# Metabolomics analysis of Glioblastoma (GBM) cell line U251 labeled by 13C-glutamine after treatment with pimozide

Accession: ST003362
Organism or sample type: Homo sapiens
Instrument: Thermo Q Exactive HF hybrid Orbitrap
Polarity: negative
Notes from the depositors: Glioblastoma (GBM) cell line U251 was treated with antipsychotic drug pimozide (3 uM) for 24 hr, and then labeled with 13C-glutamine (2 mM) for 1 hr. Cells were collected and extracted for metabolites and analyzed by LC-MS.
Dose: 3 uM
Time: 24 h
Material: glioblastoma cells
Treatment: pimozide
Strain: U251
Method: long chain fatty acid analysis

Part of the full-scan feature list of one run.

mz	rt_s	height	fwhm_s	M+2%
717.325	793	2.2e5	7	-
254.211	793	1.5e5	3	-
298.211	793	1.4e5	3	-
749.263	793	1.4e5	6	-
351.127	793	1.2e5	3	-
718.328	793	7.8e4	6	-
731.341	794	2.8e5	7	-
572.298	794	1.7e5	12	-
629.480	794	2.1e5	2	-
323.250	794	1.2e5	2	-
283.228	794	2.0e5	3	-
406.296	794	1.1e5	3	-
322.247	794	2.8e5	3	-
608.393	794	5.2e5	3	10
579.376	794	1.0e5	3	-
622.409	795	3.3e5	4	-
433.354	795	1.5e5	3	-
397.333	795	9.2e4	4	-
565.361	795	1.2e5	3	-
447.369	795	1.2e5	3	-
413.247	795	1.1e5	3	-
387.275	795	8.3e4	4	-
413.291	795	5.2e5	7	-
401.288	795	9.8e4	3	-
568.400	795	7.8e4	2	-
399.276	795	5.6e5	7	-
353.217	795	2.0e5	14	-
420.276	795	1.6e5	3	-
400.279	796	1.5e5	7	-
414.295	796	1.3e5	7	-
324.197	796	7.7e4	3	-
356.263	797	1.5e5	12	-
278.221	797	8.0e4	4	-
511.359	797	1.1e5	2	-
638.342	797	9.2e4	7	-
713.354	797	1.4e5	8	-
459.333	797	8.5e4	6	-
277.217	797	4.0e5	4	-
369.301	797	2.2e5	4	-
490.294	798	1.9e5	10	-
508.340	798	7.9e4	3	-
684.427	798	3.2e5	3	-
670.410	799	5.3e5	3	11
685.431	799	1.2e5	3	-
543.319	799	8.5e4	6	-
239.202	799	4.1e5	3	-
508.378	799	3.0e5	3	-
522.392	799	1.6e5	3	-
403.196	799	8.2e4	26	-
478.330	800	3.6e5	3	-
596.394	801	4.3e5	3	8
610.411	801	2.6e5	3	-
723.375	801	1.2e5	11	-
241.218	801	5.8e5	6	-
461.349	801	8.9e4	3	-
447.332	801	1.2e5	4	-
285.207	801	1.4e5	4	-
570.264	801	3.4e5	3	-
523.305	801	1.1e5	11	-
543.245	802	2.7e5	3	39
597.303	802	1.6e5	3	-
567.291	802	3.5e5	3	14
621.263	802	2.3e5	3	-
625.211	802	1.8e5	3	20
571.268	802	1.3e5	3	-
680.456	802	1.3e5	8	-
660.426	802	1.2e5	3	-
646.411	803	1.8e5	3	-
566.385	803	1.2e5	3	-
461.339	804	1.0e5	3	-
439.126	804	8.0e4	9	-
511.304	805	1.6e5	7	-
341.197	805	3.0e5	9	-
257.182	805	1.9e5	3	-
407.188	805	2.8e5	11	-
421.203	805	1.6e5	9	-
397.242	806	2.2e5	3	-
449.292	806	1.5e5	3	-
461.281	806	1.1e5	2	-
463.309	806	1.1e5	3	-
362.270	806	8.0e4	3	-
402.295	806	7.6e4	3	-
632.395	806	1.1e5	15	-
387.276	806	2.9e5	3	-
401.291	806	2.9e5	3	-
444.312	806	9.4e4	3	-
323.259	808	1.7e5	4	-
405.265	808	1.5e5	3	-
391.249	809	2.9e5	3	-
420.312	809	1.8e5	3	-
434.328	810	1.0e5	3	-
557.336	810	1.4e5	3	-
417.146	810	1.1e5	7	-
692.455	810	2.4e5	3	-
199.134	810	1.3e5	3	-
313.238	810	1.0e5	4	-
387.156	810	3.5e5	8	-
388.160	811	8.3e4	7	-
372.276	811	2.1e5	3	-
365.249	811	2.0e5	3	-
393.305	811	1.7e5	3	-
285.244	811	9.0e4	4	-
367.247	811	8.0e4	3	-
379.289	811	1.9e5	3	-
722.455	811	1.8e5	14	-
329.191	812	5.8e5	3	-
431.338	812	1.2e5	3	-
445.354	813	8.6e4	3	-
558.357	813	2.6e5	3	-
327.291	814	1.2e5	4	-
463.307	815	5.1e5	3	8
508.341	815	5.0e5	3	-
680.454	816	1.1e5	6	-
728.412	816	9.1e4	2	-
613.337	816	1.2e5	5	-
534.355	816	1.7e5	3	-
370.992	817	3.3e5	17	-
399.276	817	1.9e5	4	-
255.233	817	1.9e5	20	-
413.291	817	1.6e5	3	-
417.146	817	1.4e5	3	-
371.280	817	1.0e5	4	-
372.989	817	5.1e5	17	64
376.983	817	1.3e5	16	-
233.191	817	7.8e4	5	-
187.098	817	3.4e5	3	-
385.009	818	2.3e5	17	-
326.985	818	1.3e5	18	-
664.382	818	8.6e4	3	-
264.161	818	3.5e5	3	-
387.005	818	3.4e5	17	-
389.002	818	2.5e5	19	-
281.231	818	2.0e5	3	-
319.228	818	1.3e5	3	-
446.292	818	1.2e5	4	-
349.276	818	1.2e5	3	-
534.395	818	8.1e4	3	-
324.988	818	8.0e4	16	-
328.981	818	7.8e4	15	-
345.206	818	1.9e5	3	-
678.398	818	1.5e5	3	-
391.000	818	1.2e5	77	-
593.394	818	1.2e5	3	-
359.221	818	1.2e5	3	-
401.291	818	1.1e5	3	-
387.276	818	1.1e5	3	-
668.324	818	1.1e5	3	-
412.308	819	1.4e5	3	-
372.161	819	1.2e5	4	-
439.307	819	1.1e5	3	-
311.259	819	1.0e5	4	-
521.311	819	1.1e5	7	-
377.281	819	8.3e4	4	-
289.217	819	2.1e5	3	-
626.341	819	1.1e5	3	-
498.292	819	9.0e4	9	-
479.360	820	2.7e5	5	-
667.554	820	2.3e5	4	20
347.259	820	1.4e5	3	-
388.284	820	8.0e4	2	-
787.651	820	8.0e4	2	-
636.426	820	5.2e5	3	8
255.087	820	8.0e4	11	-
497.288	820	3.1e5	10	-
293.176	820	1.7e5	10	-
245.103	820	1.0e5	9	-
479.278	820	2.9e5	4	-
655.552	820	2.8e5	2	-
370.297	820	1.8e5	3	-
675.354	820	1.0e5	4	-
477.344	820	9.0e4	3	-
327.254	820	8.2e4	2	-
353.143	820	2.4e5	4	-
485.330	820	1.1e5	4	-
545.302	820	9.8e4	2	-
429.180	820	9.4e4	3	-
526.281	821	1.3e5	3	-
560.307	821	9.6e4	5	-
259.237	821	4.2e5	3	-
647.567	821	2.1e5	2	38
261.244	821	1.5e5	3	-
519.251	821	9.2e4	2	-
737.502	821	3.5e5	2	22
507.442	821	2.9e5	2	-
529.424	821	2.6e5	3	13
489.253	821	2.0e5	3	-
413.328	821	1.9e5	4	-
403.208	821	1.6e5	4	-
278.185	821	8.1e4	40	-
224.998	821	7.7e4	2	-
389.327	821	4.4e5	3	-
559.306	821	2.6e5	5	-
508.304	821	2.5e5	6	-
417.221	821	1.0e5	3	-
255.026	821	9.3e4	59	-
259.398	821	8.9e4	3	-
247.252	821	8.6e4	3	-
273.134	821	8.2e4	6	-
606.378	822	8.7e4	6	-
509.307	822	7.7e4	1	-
